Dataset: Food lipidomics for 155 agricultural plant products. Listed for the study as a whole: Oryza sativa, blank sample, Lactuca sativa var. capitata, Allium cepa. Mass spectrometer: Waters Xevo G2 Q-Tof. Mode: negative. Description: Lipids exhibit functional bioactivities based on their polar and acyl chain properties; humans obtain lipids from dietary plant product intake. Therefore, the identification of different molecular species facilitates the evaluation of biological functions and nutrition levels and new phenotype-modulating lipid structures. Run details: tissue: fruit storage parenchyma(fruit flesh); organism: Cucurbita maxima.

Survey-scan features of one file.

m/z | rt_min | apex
975.732 | 6.70 | 8.0e2
195.813 | 6.71 | 1.2e3
933.717 | 6.73 | 9.8e2
1033.792 | 6.74 | 8.1e2
905.696 | 6.74 | 8.6e2
195.810 | 6.74 | 8.5e2
195.812 | 6.75 | 1.1e3
915.719 | 6.75 | 8.9e2
199.804 | 6.76 | 7.9e2
109.040 | 6.77 | 1.0e3
671.462 | 6.78 | 1.3e3
180.839 | 6.78 | 1.2e3
941.737 | 6.78 | 1.3e3
958.737 | 6.79 | 9.0e2
931.717 | 6.80 | 1.5e3
671.470 | 6.80 | 1.3e3
941.746 | 6.80 | 1.7e3
856.683 | 6.80 | 1.1e3
691.431 | 6.82 | 7.9e2
923.709 | 6.83 | 2.4e3
925.707 | 6.84 | 1.0e3
693.448 | 6.84 | 8.5e2
933.735 | 6.85 | 3.8e3
924.716 | 6.85 | 1.4e3
195.811 | 6.89 | 8.2e2
951.722 | 6.90 | 1.7e3
925.715 | 6.90 | 9.4e2
670.447 | 6.90 | 8.2e2
976.746 | 6.91 | 1.2e3
949.726 | 6.91 | 3.3e3
959.753 | 6.91 | 5.1e3
961.759 | 6.91 | 1.5e3
960.757 | 6.93 | 3.8e3
950.724 | 6.94 | 1.5e3
917.749 | 6.94 | 8.9e2
907.719 | 6.96 | 1.5e3
671.463 | 6.99 | 1.4e3
943.757 | 7.01 | 1.8e3
180.842 | 7.01 | 9.0e2
934.736 | 7.01 | 2.3e3
961.764 | 7.01 | 1.2e3
933.731 | 7.02 | 2.6e3
197.808 | 7.04 | 1.5e3
195.811 | 7.07 | 8.2e2
935.743 | 7.07 | 7.9e2
669.450 | 7.13 | 2.1e3
795.619 | 7.13 | 8.3e2
176.842 | 7.13 | 9.7e2
180.840 | 7.22 | 9.8e2
961.772 | 7.23 | 8.6e2
693.439 | 7.24 | 7.8e2
671.463 | 7.26 | 1.2e3
671.469 | 7.31 | 1.4e3
693.451 | 7.32 | 8.7e2
176.843 | 7.34 | 1.4e3
669.449 | 7.35 | 1.9e3
109.041 | 7.41 | 1.0e3
670.453 | 7.41 | 8.4e2
176.844 | 7.45 | 1.7e3
197.809 | 7.46 | 8.7e2
195.810 | 7.47 | 9.6e2
691.425 | 7.51 | 8.2e2
180.841 | 7.59 | 1.2e3
670.450 | 7.61 | 8.1e2
178.842 | 7.65 | 2.3e3
197.809 | 7.66 | 8.2e2
671.467 | 7.67 | 1.3e3
691.430 | 7.68 | 8.7e2
176.844 | 7.72 | 1.6e3
197.813 | 7.78 | 7.8e2
1144.880 | 7.79 | 8.5e2
1144.891 | 7.79 | 8.6e2
178.843 | 7.79 | 2.4e3
748.614 | 7.82 | 1.8e3
144.882 | 7.85 | 8.4e2
749.622 | 7.86 | 1.0e3
748.622 | 7.87 | 1.3e3
123.057 | 7.94 | 8.0e2
671.464 | 7.98 | 1.3e3
197.811 | 8.02 | 7.7e2
176.844 | 8.03 | 1.3e3
669.455 | 8.04 | 1.6e3
693.450 | 8.06 | 7.8e2
180.840 | 8.08 | 1.3e3
669.452 | 8.09 | 1.7e3
671.464 | 8.15 | 9.8e2
178.843 | 8.17 | 1.7e3
176.845 | 8.21 | 1.1e3
697.475 | 8.21 | 8.4e2
693.453 | 8.23 | 7.8e2
693.443 | 8.26 | 8.1e2
670.455 | 8.32 | 7.8e2
671.462 | 8.32 | 9.7e2
176.844 | 8.37 | 1.6e3
693.454 | 8.41 | 8.9e2
670.454 | 8.41 | 8.7e2
197.809 | 8.42 | 9.4e2
180.840 | 8.42 | 1.0e3
180.841 | 8.47 | 8.8e2
669.451 | 8.51 | 2.0e3
671.466 | 8.54 | 1.2e3
695.470 | 8.60 | 8.0e2
672.472 | 8.64 | 8.6e2
180.842 | 8.65 | 9.8e2
180.840 | 8.69 | 1.2e3
176.844 | 8.74 | 1.6e3
197.810 | 8.75 | 9.6e2
697.486 | 8.79 | 8.0e2
671.458 | 8.79 | 1.0e3
671.462 | 8.84 | 1.8e3
693.446 | 8.85 | 9.1e2
671.458 | 8.89 | 1.6e3
694.442 | 8.89 | 7.9e2
670.451 | 8.91 | 8.2e2
669.450 | 8.93 | 1.9e3
670.453 | 9.03 | 9.1e2
671.465 | 9.03 | 9.9e2
693.449 | 9.03 | 8.6e2
176.843 | 9.05 | 1.5e3
671.466 | 9.15 | 1.0e3
671.458 | 9.19 | 1.0e3
669.448 | 9.22 | 1.7e3
176.843 | 9.27 | 9.5e2
197.807 | 9.32 | 7.9e2
669.454 | 9.34 | 1.4e3
697.474 | 9.46 | 8.4e2
671.465 | 9.48 | 1.1e3
670.456 | 9.50 | 1.1e3
693.449 | 9.54 | 8.0e2
178.842 | 9.56 | 2.6e3
180.840 | 9.58 | 1.3e3
671.461 | 9.64 | 9.6e2
178.842 | 9.70 | 2.3e3
670.438 | 9.72 | 1.0e3
180.838 | 9.74 | 1.1e3
669.449 | 9.78 | 1.8e3
691.439 | 9.79 | 8.6e2
671.466 | 9.81 | 9.6e2
693.448 | 9.83 | 8.1e2
180.837 | 9.84 | 8.5e2
176.844 | 9.89 | 1.8e3
671.457 | 9.89 | 9.7e2
180.839 | 9.92 | 1.9e3
693.448 | 9.95 | 9.0e2
197.808 | 9.98 | 1.2e3
671.466 | 10.02 | 1.1e3
669.454 | 10.14 | 1.1e3
671.456 | 10.20 | 9.5e2
669.449 | 10.22 | 1.9e3
180.838 | 10.22 | 8.6e2
671.468 | 10.23 | 1.2e3
669.447 | 10.28 | 1.3e3
671.462 | 10.30 | 1.1e3
671.470 | 10.38 | 1.1e3
180.841 | 10.38 | 1.0e3
670.455 | 10.41 | 9.1e2
109.040 | 10.44 | 1.4e3
671.465 | 10.46 | 1.3e3
180.839 | 10.48 | 1.2e3
693.451 | 10.50 | 8.0e2
697.474 | 10.61 | 8.4e2
180.840 | 10.63 | 1.3e3
109.039 | 10.66 | 9.5e2
669.449 | 10.67 | 1.6e3
671.464 | 10.73 | 1.1e3
669.456 | 10.74 | 1.2e3
178.842 | 10.76 | 2.5e3
671.472 | 10.79 | 1.1e3
109.041 | 10.79 | 1.1e3
180.839 | 10.85 | 1.5e3
671.467 | 10.92 | 1.1e3
176.843 | 10.95 | 1.7e3
669.446 | 11.06 | 1.0e3
693.438 | 11.06 | 8.4e2
671.462 | 11.13 | 1.0e3
180.842 | 11.16 | 1.1e3
671.464 | 11.22 | 1.2e3
109.040 | 11.24 | 1.0e3
669.442 | 11.25 | 9.8e2
695.471 | 11.26 | 9.1e2
109.036 | 11.27 | 7.7e2
180.840 | 11.28 | 1.4e3
693.451 | 11.28 | 7.9e2
669.446 | 11.30 | 1.3e3
109.040 | 11.37 | 1.2e3
691.435 | 11.37 | 8.2e2
176.844 | 11.43 | 1.4e3
670.452 | 11.47 | 7.8e2
669.452 | 11.51 | 2.0e3
691.435 | 11.58 | 8.9e2
671.470 | 11.61 | 9.5e2
693.450 | 11.72 | 8.9e2
671.466 | 11.83 | 1.0e3
669.446 | 11.84 | 1.7e3
109.038 | 11.86 | 7.8e2
669.456 | 11.89 | 1.6e3
195.814 | 11.89 | 8.9e2
176.844 | 11.90 | 1.9e3
671.469 | 11.96 | 1.3e3
671.462 | 12.08 | 1.0e3
669.449 | 12.08 | 1.8e3
180.841 | 12.12 | 1.5e3
180.842 | 12.17 | 1.2e3
176.844 | 12.21 | 1.8e3
180.839 | 12.24 | 1.2e3
178.842 | 12.24 | 3.2e3
671.464 | 12.25 | 1.5e3
180.840 | 12.29 | 1.4e3
109.040 | 12.34 | 1.0e3
669.449 | 12.40 | 1.6e3
176.846 | 12.41 | 1.5e3
669.444 | 12.55 | 1.8e3
671.463 | 12.64 | 1.8e3
691.441 | 12.66 | 8.1e2
109.043 | 12.69 | 1.1e3
671.464 | 12.72 | 1.7e3
671.470 | 12.81 | 1.2e3
176.844 | 12.81 | 2.3e3
691.435 | 12.82 | 9.8e2
693.454 | 12.82 | 8.8e2
669.450 | 12.83 | 2.3e3
670.453 | 12.85 | 1.1e3
109.040 | 12.86 | 1.1e3
671.463 | 12.87 | 1.6e3
691.428 | 12.88 | 8.8e2
180.839 | 12.93 | 1.5e3
174.957 | 12.98 | 1.5e3
320.716 | 13.14 | 8.6e2
180.925 | 13.20 | 1.1e3
180.838 | 13.30 | 8.0e2
182.921 | 13.34 | 1.3e3
109.041 | 13.34 | 8.5e2
182.919 | 13.39 | 9.9e2
134.866 | 13.41 | 1.3e3
182.923 | 13.44 | 1.7e3
180.838 | 13.44 | 1.0e3
180.921 | 13.47 | 1.1e3
176.842 | 13.48 | 7.9e2
182.920 | 13.51 | 1.4e3
176.843 | 13.53 | 9.0e2
180.923 | 13.55 | 2.2e3
232.764 | 13.56 | 7.7e2
109.041 | 13.61 | 9.1e2
182.918 | 13.65 | 1.3e3
182.921 | 13.71 | 1.8e3
178.842 | 13.71 | 1.7e3
136.862 | 13.74 | 8.9e2
180.837 | 13.79 | 1.3e3
132.866 | 13.86 | 1.2e3
182.920 | 13.88 | 1.2e3
203.941 | 13.88 | 8.3e2
134.865 | 13.91 | 1.7e3
187.860 | 14.02 | 8.0e2
134.865 | 14.12 | 1.2e3
176.842 | 14.15 | 1.2e3
182.919 | 14.20 | 1.0e3
132.867 | 14.22 | 8.4e2
109.038 | 14.25 | 1.0e3
180.922 | 14.41 | 1.2e3
134.865 | 14.42 | 9.8e2
